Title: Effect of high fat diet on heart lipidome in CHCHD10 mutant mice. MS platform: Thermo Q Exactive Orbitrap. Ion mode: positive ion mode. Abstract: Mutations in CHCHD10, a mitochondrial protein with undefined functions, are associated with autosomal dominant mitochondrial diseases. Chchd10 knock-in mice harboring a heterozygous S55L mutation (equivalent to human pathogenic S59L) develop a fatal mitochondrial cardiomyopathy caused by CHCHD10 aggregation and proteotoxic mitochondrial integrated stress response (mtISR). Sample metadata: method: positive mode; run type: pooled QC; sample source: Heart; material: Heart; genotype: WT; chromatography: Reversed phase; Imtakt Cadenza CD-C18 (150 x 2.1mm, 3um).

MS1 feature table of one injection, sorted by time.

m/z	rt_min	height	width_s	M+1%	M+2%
879.6649	20.17	5.3e5	8	-	-
848.6166	20.17	5.0e5	16	-	-
849.6191	20.17	4.3e5	11	-	-
724.5273	20.17	4.2e5	14	-	-
824.6127	20.19	3.2e6	12	48	-
707.5009	20.19	2.7e6	16	41	21
692.5295	20.19	2.3e6	16	-	-
819.6431	20.19	1.2e6	10	-	-
783.6325	20.19	1.1e6	8	-	-
751.5609	20.19	8.7e5	32	-	-
614.5540	20.19	7.7e5	7	-	-
1130.7518	20.19	5.7e5	6	-	-
1185.7299	20.19	4.4e5	14	-	-
424.4143	20.19	4.0e5	4	-	-
389.3046	20.19	4.0e5	8	-	-
872.7170	20.21	3.3e6	9	61	20
700.5633	20.21	1.7e6	11	61	-
799.6045	20.21	1.5e6	13	-	-
827.6613	20.21	1.1e6	11	-	-
365.3048	20.21	1.0e6	7	-	-
631.5652	20.21	5.9e5	5	-	-
639.4952	20.23	4.6e6	8	42	14
655.4695	20.23	1.7e6	8	44	-
523.4718	20.23	1.5e6	9	38	-
738.6233	20.23	1.5e6	9	44	-
1108.7723	20.23	1.3e6	8	67	-
563.4643	20.23	1.1e6	7	46	-
878.6609	20.23	8.8e5	12	-	-
603.5259	20.23	6.8e5	12	-	-
822.6348	20.25	7.6e6	11	56	-
794.6422	20.25	5.7e6	12	-	-
681.4846	20.25	5.7e6	10	34	14
756.6326	20.25	4.9e6	8	53	15
617.5135	20.25	3.5e6	9	45	-
558.5090	20.25	2.5e6	9	39	-
625.5186	20.25	1.5e6	10	45	-
1163.7504	20.25	1.2e6	22	-	-
361.2733	20.25	1.1e6	8	-	-
1180.7754	20.25	1.0e6	19	69	-
314.2767	20.25	7.9e5	10	-	-
693.5324	20.25	6.9e5	15	-	-
576.5705	20.25	3.8e5	13	-	-
643.5290	20.27	8.7e6	8	43	11
1171.7540	20.27	5.5e6	10	73	22
371.3152	20.27	5.2e6	275	-	-
549.4872	20.27	5.2e6	11	37	5
589.4798	20.27	2.6e6	12	34	-
750.5594	20.27	1.8e6	26	-	-
285.2419	20.27	1.5e6	8	-	-
605.4543	20.27	1.3e6	10	38	-
748.5269	20.27	1.1e6	7	74	-
876.7987	20.27	9.3e5	6	-	-
1006.8125	20.27	8.9e5	7	74	-
651.5344	20.27	8.4e5	15	-	-
817.5538	20.27	5.2e5	9	-	-
392.2876	20.27	4.5e5	7	-	-
795.6364	20.29	7.8e6	11	48	12
387.2888	20.29	1.3e6	8	38	-
490.4252	20.29	8.0e5	23	-	-
853.6466	20.29	7.6e5	7	-	-
691.5261	20.31	4.7e6	16	-	-
669.5444	20.31	3.9e6	17	44	11
825.6865	20.31	2.7e6	11	65	21
852.5861	20.31	1.3e6	10	64	-
922.2884	20.31	7.1e5	7	-	-
870.6201	20.31	5.6e5	11	-	-
697.3647	20.33	2.8e6	10	35	-
736.5873	20.33	2.4e6	10	47	-
391.2837	20.33	1.4e6	176	-	-
567.4977	20.33	8.3e5	13	-	-
757.5904	20.33	5.7e5	24	-	-
312.2612	20.33	4.3e5	7	-	-
473.3986	20.35	6.8e5	12	-	-
745.5909	20.35	4.5e5	11	-	-
526.2926	20.35	4.1e5	7	-	-
876.6832	20.37	3.0e6	11	66	-
742.5740	20.37	1.2e6	10	-	-
338.3413	20.37	7.1e5	7	-	-
782.6503	20.37	6.5e5	10	-	-
1197.7709	20.37	6.2e5	10	-	-
664.5732	20.37	6.1e5	12	-	-
923.2910	20.37	6.1e5	7	86	-
1121.9963	20.37	5.6e5	6	-	-
512.3133	20.37	4.7e5	9	-	-
530.3243	20.37	4.6e5	10	-	-
627.5339	20.39	2.7e6	21	45	8
916.6783	20.39	2.6e6	11	77	25
311.2576	20.39	1.9e6	11	-	-
892.6746	20.39	1.5e6	11	50	-
803.6645	20.39	1.5e6	8	-	-
854.6615	20.39	9.8e5	12	67	-
905.7092	20.39	8.1e5	9	69	-
771.6069	20.39	5.6e5	20	-	-
632.5269	20.39	4.5e5	6	-	-
831.6556	20.39	4.1e5	5	-	-
802.5721	20.41	8.8e6	11	51	-
881.7098	20.41	5.7e5	9	-	-
821.6504	20.43	3.2e6	14	-	-
842.5437	20.43	1.3e6	10	68	-
818.5437	20.43	8.0e5	9	68	-
848.5545	20.43	6.3e5	12	31	-
682.5963	20.43	4.1e5	9	-	-
712.5865	20.46	5.8e6	17	51	24
890.6625	20.46	4.4e6	10	53	-
798.6362	20.46	3.4e6	14	-	-
610.5864	20.46	3.2e6	9	33	16
770.6030	20.46	1.5e6	11	-	-
717.5409	20.46	8.8e5	14	-	-
695.5597	20.46	5.1e5	13	-	-
743.5774	20.46	4.4e5	11	-	-
282.2786	20.46	4.1e5	10	-	-
1181.0384	20.48	7.6e6	8	94	41
604.5063	20.48	5.3e6	9	42	12
1132.0931	20.48	5.0e6	8	92	38
667.6703	20.48	4.7e6	10	46	17
653.6546	20.48	4.2e6	10	46	10
624.6032	20.48	1.8e6	9	38	-
264.2680	20.48	1.5e6	9	16	-
672.5557	20.48	1.1e6	10	-	-
796.6194	20.48	9.4e5	8	60	-
593.5137	20.50	5.0e6	9	42	10
530.5296	20.50	3.1e6	10	49	8
639.6382	20.50	1.4e6	9	-	-
652.5863	20.50	8.4e5	10	29	-
738.5788	20.50	5.4e5	5	-	-
536.1647	20.50	4.2e5	22	-	-
822.6001	20.52	3.0e6	8	44	-
550.6279	20.52	1.1e6	18	47	-
598.5764	20.52	4.3e5	12	-	-
383.3301	20.52	4.2e5	6	-	-
664.5876	20.54	1.9e6	8	56	13
263.2365	20.54	1.2e6	10	-	-
684.5781	20.54	5.9e5	8	-	-
826.6632	20.56	4.5e6	17	56	-
678.6022	20.56	2.1e6	10	46	-
972.7340	20.56	1.6e6	8	81	-
962.7849	20.56	1.1e6	12	55	-
808.6574	20.56	9.4e5	23	-	-
994.7155	20.56	8.1e5	6	-	-
709.4980	20.56	6.1e5	9	-	-
726.4880	20.56	5.6e5	5	-	-
674.5701	20.56	4.2e5	8	-	-
744.6253	20.58	3.4e6	14	61	12
1180.0905	20.58	2.9e6	8	70	38
692.6172	20.58	8.1e5	9	-	-
740.5913	20.58	5.7e5	6	-	-
650.6186	20.58	5.4e5	8	-	-
719.5444	20.58	4.7e5	8	-	-
624.2356	20.60	3.2e6	10	55	43
630.5216	20.60	2.6e6	8	47	22
618.5810	20.60	1.7e6	9	42	-
693.6856	20.60	1.7e6	9	58	-
600.5704	20.60	1.3e6	9	48	-
1158.1089	20.60	1.1e6	7	78	-
556.5444	20.60	1.0e6	9	-	-
809.6158	20.60	6.2e5	10	-	-
665.6549	20.60	6.0e5	8	-	-
656.5825	20.60	4.8e5	15	-	-
691.5261	20.63	3.0e6	9	54	-
828.5869	20.63	2.6e6	15	54	-
968.6991	20.63	2.6e6	8	45	-
665.5113	20.63	2.5e6	8	51	-
782.5682	20.63	2.4e6	9	72	-
824.6134	20.63	1.9e6	8	-	-
679.6710	20.63	1.3e6	8	55	-
1185.1288	20.63	1.2e6	6	-	-
759.5745	20.63	9.7e5	5	-	-
822.6371	20.63	8.3e5	10	-	-
1184.1243	20.63	8.3e5	6	-	-
748.5802	20.63	4.9e5	15	-	-
832.5811	20.63	4.9e5	17	-	-
946.7180	20.65	5.5e6	9	62	23
707.5012	20.65	1.9e6	6	27	-
644.5961	20.65	1.6e6	8	52	-
668.5300	20.65	1.2e6	8	-	-
683.5008	20.65	1.1e6	10	48	-
770.6403	20.65	9.6e5	10	-	-
365.3046	20.65	6.1e5	6	-	-
929.7104	20.65	5.0e5	8	-	-
920.6413	20.65	4.7e5	8	-	-
843.6653	20.67	8.4e6	25	-	-
802.5719	20.67	6.8e6	10	52	-
892.6779	20.67	4.9e6	10	56	25
746.6044	20.67	3.0e6	12	-	-
854.6028	20.67	1.6e6	12	47	-
626.5873	20.67	8.8e5	9	-	-
776.5939	20.67	8.1e5	6	-	-
768.5879	20.67	4.0e5	9	-	-
851.6373	20.69	5.3e6	10	62	30
828.6894	20.69	1.5e6	14	83	-
744.2059	20.69	6.0e5	6	-	-
775.6677	20.71	2.2e6	10	45	-
738.6012	20.71	1.6e6	10	48	-
876.6826	20.71	1.4e6	12	-	-
726.5403	20.71	7.9e5	9	-	-
1191.7788	20.73	2.6e6	25	81	45
918.6936	20.73	6.2e5	4	-	-
866.6612	20.75	7.7e6	10	48	-
819.6934	20.75	5.1e6	10	47	-
645.5439	20.75	2.3e6	17	43	-
